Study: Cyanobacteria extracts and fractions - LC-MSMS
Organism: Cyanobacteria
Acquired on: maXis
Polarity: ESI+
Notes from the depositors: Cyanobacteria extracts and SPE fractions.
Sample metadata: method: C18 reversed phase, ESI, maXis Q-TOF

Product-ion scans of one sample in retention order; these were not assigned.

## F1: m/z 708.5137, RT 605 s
strong (>30%): 551.327 607.391 495.263 663.453 608.395 664.459 552.331
medium (5-30%): 496.265 439.197 665.464 609.396 553.332 497.271 440.206
weak (<5%): 708.512 551.266 383.136 705.489 551.423 200.933 610.400 437.200

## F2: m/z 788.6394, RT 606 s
strong (>30%): 720.651 721.654
medium (5-30%): 722.656 124.059
weak (<5%): 717.658 742.633 718.657 743.626 723.674 216.904 716.650 226.940 728.654 721.581 721.755 672.639 722.588 125.057 786.426 318.835

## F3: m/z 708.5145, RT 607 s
strong (>30%): 551.327 607.390 495.263 663.455 552.330 664.457 608.394
medium (5-30%): 496.266 439.199 553.332 609.398 665.463
weak (<5%): 497.268 440.201 383.134 708.511 666.462

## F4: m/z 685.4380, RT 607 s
strong (>30%): 685.436

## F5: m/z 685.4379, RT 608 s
strong (>30%): 685.438

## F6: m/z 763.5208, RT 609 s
strong (>30%): 101.039
medium (5-30%): 627.442 692.646 102.095 691.650 760.709 628.442 102.040
weak (<5%): 761.561 761.651 685.443 142.913 629.472 226.937 698.647 760.638 696.625 693.666

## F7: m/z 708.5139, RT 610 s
strong (>30%): 551.327 607.391 495.262 663.454 608.394 552.332 664.457 496.268
medium (5-30%): 439.198 609.398 553.333 665.462 440.200
weak (<5%): 497.266 363.167 383.130 226.932 708.513 498.269 554.336 706.489 705.487

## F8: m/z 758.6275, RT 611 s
strong (>30%): 690.640 691.643
medium (5-30%): 692.647 627.445
weak (<5%): 689.625 689.486 691.488 142.911 688.612 693.639 226.931 756.664 688.452 755.510 158.937 690.742 755.465 711.606 690.875

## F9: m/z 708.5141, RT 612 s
strong (>30%): 607.392 551.329 663.456 495.263 608.395 552.332 664.459 496.267
medium (5-30%): 665.462 439.198 553.330 609.392
weak (<5%): 497.274 440.200 363.167 200.932 520.264 226.931 705.473 664.383 705.819 607.281

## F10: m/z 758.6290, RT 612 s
strong (>30%): 690.638 691.644
medium (5-30%): 692.651
weak (<5%): 627.434 688.631 101.041 142.911 226.934 693.655 559.518 755.462 755.588 743.283 164.894 712.626

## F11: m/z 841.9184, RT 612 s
strong (>30%): 841.918
medium (5-30%): 554.869
weak (<5%): 226.933 775.540 313.192 496.320 206.118 525.343 670.954 117.063 409.256 690.629 164.894 612.417 525.846 709.170 467.311 380.241 438.771 720.653 839.497 691.647

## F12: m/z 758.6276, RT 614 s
strong (>30%): 690.638 691.642
medium (5-30%): 692.647
weak (<5%): 627.445 200.933 559.517 158.940 712.607 226.934 689.636 756.578 142.917 216.906 755.529 264.254 132.960 688.629 693.655 690.495

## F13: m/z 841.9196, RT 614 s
strong (>30%): 841.919
medium (5-30%): 690.637 467.303
weak (<5%): 583.398 525.346 554.867 80.996 775.672 175.113 670.620 380.230 839.577 170.944 313.190 612.917 691.641 438.787 273.169 226.942 215.135 839.692 641.430

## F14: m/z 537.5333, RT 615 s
strong (>30%): 282.266
medium (5-30%): 283.269 299.293 281.282 300.296
weak (<5%): 537.536 284.278 535.264 158.939

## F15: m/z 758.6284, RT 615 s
strong (>30%): 690.638 691.642
medium (5-30%): 692.647 559.510
weak (<5%): 755.603 627.442 693.643 226.933 164.898 560.523 158.939 621.378 264.253 622.403 280.248 691.494 620.450 711.625 355.070 216.902 64.940 101.039

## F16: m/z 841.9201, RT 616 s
strong (>30%): 841.918
medium (5-30%): 496.321 583.407 409.261
weak (<5%): 186.104 226.937 559.513 690.632 157.078 216.905 839.703 273.173 467.302 706.645 838.741 795.556 438.286 362.917 410.270 267.164 142.914 612.423

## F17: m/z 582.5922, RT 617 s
strong (>30%): 282.266 299.293
medium (5-30%): 281.282 537.535 283.270 300.296 538.540
weak (<5%): 539.549 158.943 226.935 310.300 519.516 271.262 254.228 448.984 579.341

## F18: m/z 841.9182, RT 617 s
strong (>30%): 841.917
weak (<5%): 438.283 430.908 627.437 157.096 226.930 839.688 117.061 690.642 554.868 612.408 409.254 775.505 216.903 776.555 795.543 559.514 720.660 505.333 706.634 691.625 773.535

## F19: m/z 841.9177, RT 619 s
strong (>30%): 841.917
weak (<5%): 409.267 438.288 525.355 226.933 554.364 839.719 797.623 795.548 839.501 838.622 218.903 351.217 498.896 559.513 408.249 496.328 708.170 244.149 690.641 837.805 117.064

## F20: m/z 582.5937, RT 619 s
strong (>30%): 282.265 299.294
medium (5-30%): 281.281 283.270 537.529 300.297 538.541
weak (<5%): 284.274 158.940 579.230 175.009 216.907 580.598 242.909 243.924

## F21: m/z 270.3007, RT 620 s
strong (>30%): 270.302
medium (5-30%): 186.200 226.233
weak (<5%): 189.093 254.231 268.253 102.096 187.205 132.036

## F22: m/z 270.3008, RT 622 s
strong (>30%): 270.301 186.200
medium (5-30%): 226.234
weak (<5%): 268.246 100.082

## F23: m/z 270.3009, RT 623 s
strong (>30%): 270.301 186.201
medium (5-30%): 226.235 184.183
weak (<5%): 83.051 132.956 134.976 93.037 268.246

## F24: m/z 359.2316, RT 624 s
strong (>30%): 359.233
medium (5-30%): 158.940 90.943 226.933 162.975 357.182

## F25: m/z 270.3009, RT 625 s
strong (>30%): 270.301 186.202
medium (5-30%): 226.233 268.256 187.202 227.238
weak (<5%): 83.052 134.976 97.070

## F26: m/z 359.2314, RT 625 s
strong (>30%): 359.231
medium (5-30%): 90.944 158.940
weak (<5%): 357.199 91.021 226.933 182.169 223.077 162.976

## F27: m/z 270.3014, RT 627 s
strong (>30%): 270.301 186.200
medium (5-30%): 226.234 268.245
weak (<5%): 102.096 204.042

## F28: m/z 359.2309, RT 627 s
strong (>30%): 359.231
medium (5-30%): 90.943 226.934 158.940

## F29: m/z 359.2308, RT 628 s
strong (>30%): 359.230
medium (5-30%): 90.943 158.939 226.935
weak (<5%): 357.190

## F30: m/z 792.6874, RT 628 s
strong (>30%): 792.689
medium (5-30%): 790.576 791.076
weak (<5%): 721.658 226.931 658.609 216.907 164.894 158.941 149.110 559.496 556.013 789.567

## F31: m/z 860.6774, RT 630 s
strong (>30%): 792.686 793.689
medium (5-30%): 794.693 795.690
weak (<5%): 841.920 842.258 158.941 226.937 815.669 842.577 814.664 790.733 142.914 216.908 699.983 722.493 173.001 313.183 733.663

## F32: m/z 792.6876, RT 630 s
strong (>30%): 792.688
medium (5-30%): 791.085
weak (<5%): 790.592 226.934 627.432 90.944 234.891 704.994 184.866

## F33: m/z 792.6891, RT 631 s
strong (>30%): 792.689
medium (5-30%): 790.574 791.083
weak (<5%): 216.903 158.937 721.656 790.219 722.659 226.938 323.135 628.435 293.162 790.078 200.935 790.703 448.993

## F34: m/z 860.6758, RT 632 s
strong (>30%): 792.687 793.691
medium (5-30%): 794.697
weak (<5%): 226.933 814.671 795.703 842.264 841.911 841.579 792.548 857.613

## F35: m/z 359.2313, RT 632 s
strong (>30%): 359.231
medium (5-30%): 90.942 226.932 158.939 357.194
weak (<5%): 162.974

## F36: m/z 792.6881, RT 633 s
strong (>30%): 792.687
medium (5-30%): 790.577
weak (<5%): 791.078 322.262 627.431 226.934 789.625 790.085 158.941 790.508 721.650

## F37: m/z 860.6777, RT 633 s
strong (>30%): 792.687 793.693
medium (5-30%): 794.698
weak (<5%): 814.666 226.933 795.690 627.445 841.926 857.599 474.982 842.577

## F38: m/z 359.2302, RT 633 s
strong (>30%): 359.230
medium (5-30%): 90.944 158.939 156.963 185.091

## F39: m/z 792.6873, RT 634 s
strong (>30%): 792.688
weak (<5%): 790.584 791.082 216.903 722.644 158.938 252.945 627.440 322.264 721.658 789.632 226.932 628.429 725.180 164.897 285.249 789.566

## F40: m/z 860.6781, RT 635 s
strong (>30%): 792.686 793.692
medium (5-30%): 794.697
weak (<5%): 795.699 226.930 815.684 814.662 792.551 721.674 447.293

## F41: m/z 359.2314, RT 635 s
strong (>30%): 359.231
medium (5-30%): 357.194 90.943 158.941 156.972 226.933

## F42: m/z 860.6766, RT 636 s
strong (>30%): 792.688 793.692
medium (5-30%): 794.697
weak (<5%): 795.694 158.941 842.242 841.918 814.676 815.669 90.943 858.729

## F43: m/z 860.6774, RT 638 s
strong (>30%): 792.686 793.691
medium (5-30%): 794.692
weak (<5%): 795.709 842.253 226.934 841.914 815.676 793.538 169.018 842.602 859.174 841.569 857.252 795.596 164.898 793.113

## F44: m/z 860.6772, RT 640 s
strong (>30%): 792.687 793.692
medium (5-30%): 794.697
weak (<5%): 226.931 559.518 627.433 721.651 467.306 858.196 380.734 420.906 778.257 841.910 525.351 814.659

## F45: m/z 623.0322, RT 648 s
strong (>30%): 540.004 623.031 558.012
medium (5-30%): 415.966 393.962 477.986 455.983 413.971 475.993 331.945 559.026 269.926 226.935 287.931 158.939 620.467 373.952 311.938 142.912
weak (<5%): 477.005 216.901 457.963

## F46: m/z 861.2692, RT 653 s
strong (>30%): 861.265
medium (5-30%): 158.940 793.687 627.436 792.690 467.808 226.934
weak (<5%): 186.101 466.801 859.036 218.902 812.596 175.106 858.121 327.157 854.593

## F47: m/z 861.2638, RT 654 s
strong (>30%): 861.266
medium (5-30%): 792.695 409.259 793.692 858.095 186.100 226.932 859.727 719.482
weak (<5%): 216.905 858.201 587.549 841.540 582.378 858.635 670.454 184.959 792.552 794.693 352.888

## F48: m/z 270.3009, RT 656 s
strong (>30%): 270.300 186.199
medium (5-30%): 226.237 227.242 268.249
weak (<5%): 203.045 125.105

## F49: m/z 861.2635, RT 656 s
strong (>30%): 861.267
medium (5-30%): 793.686 226.932 467.304 409.258 526.362 302.197 186.100 841.921 792.693
weak (<5%): 117.060 389.241 737.516 563.377 859.629

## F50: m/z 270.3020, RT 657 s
strong (>30%): 270.301 186.200 226.235
medium (5-30%): 268.249
weak (<5%): 187.201 134.975 184.184 204.039 172.061 227.240

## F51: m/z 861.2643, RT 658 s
strong (>30%): 861.267
medium (5-30%): 342.226 226.937 380.743 792.680
weak (<5%): 841.909 200.211 460.279 554.364 799.334 776.210 793.685

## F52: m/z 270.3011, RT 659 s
strong (>30%): 270.302 186.200
medium (5-30%): 226.238 184.185
weak (<5%): 186.125 268.247 70.028

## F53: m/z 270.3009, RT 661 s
strong (>30%): 270.301 186.201
medium (5-30%): 226.234
weak (<5%): 187.203 148.061 184.179 49.996 64.941

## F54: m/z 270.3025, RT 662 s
strong (>30%): 270.301 186.202
medium (5-30%): 226.236
weak (<5%): 142.132 227.237 184.185 134.975 97.069 187.204 100.080 102.097 268.252 204.040 132.961 152.082 172.067

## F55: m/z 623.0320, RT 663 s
strong (>30%): 623.029 540.004 558.018
medium (5-30%): 477.986 475.993 455.994 541.009 158.942 331.946 393.964 478.969 287.936 226.933 620.450 413.976 416.950 395.948 371.962 353.949 619.451 289.927 292.916

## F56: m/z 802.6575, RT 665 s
strong (>30%): 734.667 735.670
medium (5-30%): 226.933 736.671 756.653
weak (<5%): 737.679 362.913 799.620 529.211 90.945 227.936 800.713

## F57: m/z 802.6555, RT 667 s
strong (>30%): 734.669 735.671
medium (5-30%): 736.679 226.933
weak (<5%): 756.651 737.691 800.718 355.058 672.635 757.672 362.920

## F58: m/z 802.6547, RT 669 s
strong (>30%): 734.667 735.669
medium (5-30%): 736.673 226.934
weak (<5%): 756.648 757.664 158.941 799.485 467.107 799.719 800.633 734.570 468.112 800.541 735.537

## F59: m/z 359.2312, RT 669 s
strong (>30%): 359.229
medium (5-30%): 90.944 158.939 357.187 87.989
weak (<5%): 156.965

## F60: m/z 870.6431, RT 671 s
strong (>30%): 734.668 735.673 870.635
medium (5-30%): 736.671 226.933 158.940 362.915
weak (<5%): 142.914 731.680 430.908 868.720 868.574

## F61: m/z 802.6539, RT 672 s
strong (>30%): 734.666 735.668
medium (5-30%): 736.674
weak (<5%): 226.935 756.657 757.651 737.671 734.777 362.258 355.069 734.555 800.542 158.944 758.665 137.109 541.122 733.647

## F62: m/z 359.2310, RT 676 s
strong (>30%): 359.229
medium (5-30%): 90.944 158.941 357.186
weak (<5%): 154.964

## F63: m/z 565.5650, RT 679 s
strong (>30%): 282.266 310.298 226.935
medium (5-30%): 327.327 311.301 299.292 283.269 158.940 281.281 309.314 90.944
weak (<5%): 156.964 300.298 312.302 310.257 563.376
